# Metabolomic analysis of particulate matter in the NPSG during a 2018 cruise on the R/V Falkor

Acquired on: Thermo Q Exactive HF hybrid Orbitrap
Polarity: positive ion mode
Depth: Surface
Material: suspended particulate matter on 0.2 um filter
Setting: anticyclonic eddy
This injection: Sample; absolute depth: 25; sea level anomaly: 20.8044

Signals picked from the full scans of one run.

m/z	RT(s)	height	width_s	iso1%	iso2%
826.885	785	8.1e4	20	-	-
254.962	785	7.5e4	31	-	-
702.858	785	7.4e4	28	-	-
712.953	785	7.4e4	28	-	-
279.961	785	6.6e4	32	-	-
823.491	785	6.0e4	11	-	-
353.056	785	5.4e4	14	-	-
346.223	785	4.4e4	9	-	-
290.269	785	4.1e4	10	-	-
114.559	786	2.4e5	36	-	-
168.102	786	6.2e4	294	-	-
122.547	787	8.4e4	54	-	-
197.992	787	4.4e4	10	-	-
253.949	787	3.7e4	7	-	-
207.138	787	3.5e4	11	-	-
294.938	788	9.3e4	37	-	-
299.149	788	4.4e4	7	-	-
136.022	788	4.2e4	12	-	-
246.028	789	8.3e4	51	-	-
815.855	789	7.9e4	20	-	-
130.967	789	4.5e4	47	-	-
310.311	790	5.3e4	40	-	-
136.105	790	4.2e4	14	-	-
470.882	791	2.2e5	46	-	-
213.099	791	1.2e5	65	-	-
482.967	791	1.1e5	24	-	-
251.985	791	1.0e5	72	-	-
95.050	791	8.2e4	11	-	-
683.831	791	6.3e4	31	-	-
253.965	791	6.3e4	20	-	-
297.170	791	5.6e4	24	-	-
436.879	791	5.6e4	43	-	-
261.997	791	5.4e4	44	-	-
284.295	791	5.3e4	52	-	-
184.105	791	5.3e4	8	-	-
178.997	791	5.1e4	23	-	-
269.926	791	5.0e4	5	-	-
167.143	791	4.9e4	304	-	-
253.180	791	4.3e4	10	-	-
83.536	791	3.8e4	7	-	-
196.133	791	3.6e4	6	-	-
149.133	791	3.4e4	9	-	-
196.097	792	5.0e4	21	-	-
185.154	792	4.7e4	10	-	-
266.007	792	4.2e4	40	-	-
84.045	792	3.8e4	10	-	-
64.017	793	6.7e4	28	-	-
167.154	793	5.4e4	298	-	-
224.128	793	4.6e4	140	-	-
286.001	793	4.6e4	6	-	-
122.072	793	4.1e4	15	-	-
320.171	793	4.0e4	15	-	-
241.004	794	1.1e5	60	-	-
96.045	794	5.2e4	121	-	-
551.873	794	4.6e4	8	-	-
357.191	794	4.0e4	5	-	-
205.001	796	6.6e4	50	-	-
140.079	796	3.9e4	9	-	-
179.981	797	1.8e5	53	-	-
287.149	797	4.8e4	63	-	-
340.945	798	5.0e4	32	-	-
249.185	798	4.5e4	23	-	-
363.961	799	9.0e4	60	-	-
295.191	799	4.8e4	13	-	-
408.223	799	4.0e4	12	-	-
223.133	799	8.3e4	83	-	-
195.959	799	7.5e4	53	-	-
112.084	799	5.8e4	491	-	-
385.936	799	5.3e4	38	-	-
198.149	799	4.7e4	28	-	-
316.176	799	4.6e4	7	-	-
398.911	799	4.5e4	12	-	-
221.117	799	4.1e4	11	-	-
127.112	799	3.8e4	5	-	-
154.123	799	3.6e4	5	-	-
396.914	800	1.5e5	50	-	-
316.212	800	5.0e4	225	-	-
184.105	800	4.2e4	14	-	-
95.546	800	4.1e4	5	-	-
241.155	800	4.1e4	11	-	-
203.092	800	3.7e4	9	-	-
231.123	800	3.6e4	5	-	-
138.055	800	3.6e4	5	-	-
83.050	801	4.9e4	8	-	-
815.856	801	4.4e4	8	-	-
95.050	803	8.5e4	16	-	-
197.992	803	5.9e4	28	-	-
128.071	803	5.0e4	300	-	-
332.171	803	4.5e4	16	-	-
322.934	803	4.2e4	17	-	-
223.097	804	6.3e4	631	-	-
322.947	805	9.6e4	59	-	-
226.180	805	6.9e4	175	-	-
147.117	805	5.8e4	20	-	-
97.040	805	4.4e4	18	-	-
222.008	806	2.2e5	51	-	-
386.932	806	6.7e4	63	-	-
239.164	806	5.5e4	203	-	-
206.991	806	4.5e4	31	-	-
235.133	806	4.4e4	9	-	-
152.047	806	4.2e4	15	-	-
223.024	806	3.3e4	7	-	-
199.097	807	1.5e5	406	-	-
122.072	807	6.1e4	5	-	-
281.920	807	6.1e4	60	-	-
220.118	807	5.1e4	213	-	-
242.139	807	4.9e4	151	-	-
192.102	807	3.9e4	7	-	-
143.107	808	4.6e4	12	-	-
325.201	809	5.4e4	158	-	-
313.165	809	5.1e4	157	-	-
294.155	809	4.8e4	5	-	-
384.934	810	1.5e5	70	-	-
277.199	810	4.4e4	54	-	-
138.055	810	3.8e4	6	-	-
418.244	811	4.6e4	14	-	-
313.144	811	4.5e4	31	-	-
214.144	811	4.1e4	4	-	-
142.123	813	4.3e4	19	-	-
227.092	813	3.6e4	12	-	-
225.112	814	1.3e5	328	-	-
149.060	814	4.8e4	128	-	-
279.159	814	4.7e4	15	-	-
207.138	814	4.7e4	88	-	-
142.939	814	4.7e4	30	-	-
105.066	814	4.0e4	5	-	-
154.123	814	3.9e4	14	-	-
243.207	814	3.8e4	34	-	-
253.144	815	1.1e5	275	-	-
169.134	815	5.9e4	135	-	-
85.077	815	5.8e4	17	-	-
165.114	815	4.3e4	17	-	-
199.181	815	3.7e4	4	-	-
103.956	816	1.1e5	687	-	-
299.149	816	5.8e4	104	-	-
223.024	816	4.2e4	11	-	-
357.191	816	3.9e4	7	-	-
91.543	816	3.6e4	5	-	-
127.112	817	4.9e4	291	-	-
297.170	817	4.8e4	86	-	-
420.260	817	4.1e4	152	-	-
339.345	818	2.2e5	294	-	-
269.139	818	9.3e4	52	-	-
241.107	818	7.1e4	59	-	-
244.191	818	5.1e4	43	-	-
83.050	818	5.1e4	238	-	-
105.954	818	4.9e4	59	-	-
147.117	818	4.8e4	243	-	-
374.218	818	4.5e4	26	-	-
285.133	818	4.1e4	16	-	-
139.087	818	3.9e4	10	-	-
123.965	818	3.8e4	7	-	-
141.007	819	1.1e5	111	-	-
239.128	819	1.1e5	402	-	-
170.089	819	9.6e4	78	-	-
260.988	819	6.1e4	69	-	-
310.311	819	6.0e4	42	-	-
191.107	819	5.2e4	85	-	-
149.133	819	4.9e4	33	-	-
84.045	819	4.6e4	61	-	-
175.112	819	4.5e4	48	-	-
243.978	819	4.0e4	15	-	-
161.133	819	3.8e4	15	-	-
360.238	819	3.6e4	25	-	-
276.196	820	2.1e5	624	-	-
284.004	820	1.8e5	73	28	-
119.086	820	1.4e5	404	-	-
255.123	820	9.6e4	87	-	-
251.164	820	4.7e4	12	-	-
360.202	820	4.2e4	17	-	-
336.326	820	4.0e4	77	-	-
138.100	820	3.8e4	9	-	-
138.055	820	3.4e4	7	-	-
233.915	821	9.9e4	529	-	-
257.139	821	9.3e4	289	-	-
161.096	821	6.5e4	356	-	-
251.128	821	6.0e4	130	-	-
165.064	821	4.9e4	9	-	-
274.274	821	4.7e4	188	-	-
197.117	822	1.6e5	457	-	-
195.138	822	1.5e5	438	-	-
280.264	822	1.1e5	413	-	-
209.117	822	1.1e5	344	-	-
194.085	822	9.6e4	163	-	-
183.138	822	6.3e4	384	-	-
148.061	822	5.3e4	40	-	-
184.105	822	4.8e4	46	-	-
203.092	822	4.7e4	41	-	-
244.975	822	4.5e4	35	-	-
125.060	823	1.9e5	538	-	-
139.123	823	1.4e5	465	-	-
243.123	823	1.3e5	270	-	-
348.968	823	1.3e5	62	-	-
195.102	823	1.1e5	494	-	-
215.164	823	1.0e5	348	-	-
95.050	823	8.9e4	20	-	-
245.139	823	7.4e4	55	-	-
231.123	823	5.4e4	110	-	-
85.065	823	5.2e4	286	-	-
327.180	823	5.0e4	47	-	-
